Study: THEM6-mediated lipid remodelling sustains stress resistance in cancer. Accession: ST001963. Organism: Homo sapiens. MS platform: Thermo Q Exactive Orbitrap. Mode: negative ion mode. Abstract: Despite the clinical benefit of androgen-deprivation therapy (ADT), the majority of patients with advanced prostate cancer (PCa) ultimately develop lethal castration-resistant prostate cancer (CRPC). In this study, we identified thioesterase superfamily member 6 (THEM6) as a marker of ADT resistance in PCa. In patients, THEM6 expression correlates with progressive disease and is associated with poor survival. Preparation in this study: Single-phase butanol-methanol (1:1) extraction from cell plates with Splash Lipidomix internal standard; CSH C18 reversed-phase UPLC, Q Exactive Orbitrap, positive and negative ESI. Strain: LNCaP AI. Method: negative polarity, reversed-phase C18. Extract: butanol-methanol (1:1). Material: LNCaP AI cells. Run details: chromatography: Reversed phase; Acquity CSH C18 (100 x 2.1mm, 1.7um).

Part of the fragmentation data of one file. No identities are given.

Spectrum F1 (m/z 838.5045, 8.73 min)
90.9689|16
152.9956|24
169.9418|16
196.8565|14
255.2333|353
283.2648|21
294.7123|16
305.2491|1000
311.2946|19
371.3436|17
400.9037|15
452.2785|28
740.5230|192

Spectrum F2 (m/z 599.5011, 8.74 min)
61.9878|1000

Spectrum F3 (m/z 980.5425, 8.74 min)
78.9588|286
96.9696|1000
155.0745|23
176.9370|194
194.9465|94
234.0561|23
409.3206|26
729.7411|25

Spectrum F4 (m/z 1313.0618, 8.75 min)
92.0604|55
117.9689|49
266.7573|58
281.2483|1000
283.2639|415
330.0237|52
389.9258|56
544.6934|65
775.5522|972

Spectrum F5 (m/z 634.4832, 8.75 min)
78.9588|257
96.9603|261
96.9696|1000

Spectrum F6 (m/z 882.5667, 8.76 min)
78.9587|280
96.9696|1000
281.2490|45

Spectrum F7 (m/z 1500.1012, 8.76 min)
111.5500|80
126.5538|74
134.3340|77
135.4437|80
155.6245|93
196.1273|90
250.8774|85
255.2335|359
262.3591|95
305.2494|1000
334.0468|113
617.6008|103
653.8378|96
740.5248|438
760.3425|109
913.4335|122

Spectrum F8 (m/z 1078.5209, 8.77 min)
75.9338|15
77.1115|15
78.9588|325
96.9696|1000
158.9252|19
176.9361|220
194.9464|238
265.9399|17
372.0647|18
796.2829|28
848.3035|21
882.5715|132

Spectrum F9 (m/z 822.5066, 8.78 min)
78.9586|39
90.8630|21
101.1180|23
114.1063|22
135.9230|29
274.1191|23
279.2331|1000
281.2495|228
462.3023|116
695.4500|27
724.5383|221
787.4645|27

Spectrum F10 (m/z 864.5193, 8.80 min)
78.9587|30
96.9695|14
140.0119|35
152.9961|31
196.0384|30
223.0017|11
241.0126|14
261.2578|11
281.2490|487
282.2534|34
283.2643|37
284.2671|29
305.2491|1000
306.2532|32
337.3110|13
478.2967|48
766.5421|249
767.5534|14

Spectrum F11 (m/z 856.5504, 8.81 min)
78.9588|276
96.9696|1000
255.2336|18
281.2501|24

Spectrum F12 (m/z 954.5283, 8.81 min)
69.9379|11
78.9587|258
96.9696|1000
111.9061|11
176.9361|181
194.9463|101
281.2474|17

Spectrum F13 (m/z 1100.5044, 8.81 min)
78.9587|347
91.9257|28
96.9696|583
104.9958|27
160.2045|28
176.9364|54
198.9182|688
216.9285|1000
314.9063|49
364.0653|41
420.3807|32
733.0250|32

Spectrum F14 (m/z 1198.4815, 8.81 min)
96.9698|267
106.0467|28
176.0910|44
176.9355|73
198.9181|592
205.8751|34
216.9285|1000
314.9059|74
1148.5936|38

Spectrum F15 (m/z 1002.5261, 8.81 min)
78.9588|403
96.9696|892
117.1396|44
157.0091|56
198.9179|1000
216.9283|604
374.1677|59

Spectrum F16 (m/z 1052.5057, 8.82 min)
72.9427|36
78.9586|254
96.9696|1000
104.8687|35
176.9359|245
194.9466|243
368.3862|35
384.7442|38
670.4183|36
764.3958|43
767.2769|39
856.5479|149

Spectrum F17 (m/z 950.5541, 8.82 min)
78.9588|253
96.9696|1000
154.1847|38
164.9571|617
456.4899|37
464.3125|40

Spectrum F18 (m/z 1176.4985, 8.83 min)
96.9697|1000
176.9366|135
194.9468|516
235.9360|60
245.3021|66
396.8281|78
783.5635|73
882.5606|336
968.2730|73

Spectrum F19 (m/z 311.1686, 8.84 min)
64.6078|13
69.1158|11
70.7149|10
74.8841|12
87.2941|12
91.3250|34
183.0123|21
311.1690|1000

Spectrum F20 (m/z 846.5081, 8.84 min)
301.2177|235
329.2477|1000
557.7913|130
748.5261|549

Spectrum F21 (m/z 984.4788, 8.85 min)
78.9587|82
96.9693|167
265.0705|70
281.2494|494
305.2486|1000
537.2421|67
732.9764|77
766.5389|431
886.4803|101

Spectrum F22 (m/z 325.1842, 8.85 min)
89.8882|13
158.8602|15
183.0127|25
325.1847|1000

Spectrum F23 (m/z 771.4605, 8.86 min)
59.9528|29
68.0403|38
78.9588|246
85.0140|30
96.9600|46
96.9692|38
126.1635|36
152.9962|412
167.2121|36
255.2330|919
281.2487|1000
282.2519|215
391.2258|235
409.2381|61
417.2413|195
573.0483|41
673.4848|296

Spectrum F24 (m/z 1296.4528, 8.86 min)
96.9698|307
112.9921|55
198.9176|356
216.9283|1000
287.2785|59
314.9061|126
384.3471|58
543.3908|66
590.9222|79
778.8795|62

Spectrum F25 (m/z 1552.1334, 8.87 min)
117.3089|99
131.7688|106
281.2493|608
305.2484|1000
378.0639|147
686.7778|185
766.5406|772

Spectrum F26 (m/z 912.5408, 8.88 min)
78.9587|287
93.0968|66
96.9599|67
96.9695|95
133.1003|65
139.9338|59
152.9959|664
176.9192|58
208.1235|68
281.2483|92
283.2642|1000
307.2644|314
309.2805|123
337.3123|110
419.2576|345
437.2697|90
443.2595|63
466.8790|64
512.7831|71
725.5365|65
727.5324|751
814.5635|353

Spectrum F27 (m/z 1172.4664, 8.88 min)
90.8824|55
96.9697|309
144.9647|44
176.9354|53
198.9181|444
211.0206|49
216.9281|1000
314.9064|163
384.6915|46
441.2197|46
539.4556|60

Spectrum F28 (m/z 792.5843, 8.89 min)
64.9004|30
241.2177|35
255.2333|537
269.2490|1000
305.2492|69
331.2643|74
396.0811|36
732.5606|240

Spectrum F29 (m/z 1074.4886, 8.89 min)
78.9586|226
90.0479|54
96.9697|387
122.9993|52
198.9180|471
216.9285|1000
314.9054|98
616.2438|69
891.6620|62

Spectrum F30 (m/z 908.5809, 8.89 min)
78.9587|322
96.9696|1000
110.1340|24
248.7568|29
730.5833|30

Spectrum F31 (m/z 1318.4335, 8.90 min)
144.1598|163
216.9281|348
300.8663|607
318.8763|1000
336.8875|696
656.9766|190
906.5246|189
1289.9935|241

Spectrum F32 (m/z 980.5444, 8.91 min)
78.9587|312
96.9696|1000
176.9362|166
194.9465|135
214.2361|13
281.2490|21
326.3294|13
747.1236|12
882.5720|25

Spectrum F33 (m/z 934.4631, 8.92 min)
78.9588|95
96.9695|293
198.9176|168
200.0786|18
201.9767|17
216.9289|64
255.2332|360
281.2488|1000
282.2519|23
283.2635|39
294.8560|21
537.9296|20
716.5267|447
836.4827|298

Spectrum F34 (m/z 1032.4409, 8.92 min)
78.9590|93
96.9695|362
198.9182|350
216.9285|605
255.2327|335
281.2491|1000
283.2641|88
435.2753|70
488.5133|73
523.3529|69
533.0980|83
603.1385|90
613.7731|84
716.5273|460
761.8818|82
775.2479|88
836.4954|414
954.6849|89

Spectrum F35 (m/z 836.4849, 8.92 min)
66.0603|21
69.0965|22
96.0006|19
96.9696|137
140.0121|22
255.2332|322
281.2489|1000
452.2826|25
639.0560|22
655.7571|24
716.5275|201
734.7584|24

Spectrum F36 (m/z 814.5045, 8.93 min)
78.9587|83
96.9696|39
140.0119|30
152.9958|157
196.0380|19
253.2174|36
255.2331|359
256.2364|11
281.2487|1000
282.2522|34
283.2643|294
307.2644|97
309.2801|12
311.2952|11
337.3118|20
419.2570|99
434.2672|10
437.2677|41
443.2557|19
452.2785|40
716.5258|238
717.5298|19
727.5302|91

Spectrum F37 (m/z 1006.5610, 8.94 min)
78.9587|274
96.9696|1000
120.8326|48
176.9356|92

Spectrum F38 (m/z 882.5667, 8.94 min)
78.9587|281
96.9696|1000
281.2477|28

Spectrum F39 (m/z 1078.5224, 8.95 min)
78.9588|416
96.9696|1000
176.9361|221
194.9470|249
396.1049|29
575.7125|35
882.5651|190

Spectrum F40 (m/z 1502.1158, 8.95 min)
140.0119|30
152.4176|24
166.3500|24
212.1371|31
253.2171|45
255.2333|321
281.2488|1000
282.3283|29
283.2601|28
336.2344|29
452.2785|39
539.5734|28
716.5250|408
938.4949|32
1180.7902|28
1309.7357|31
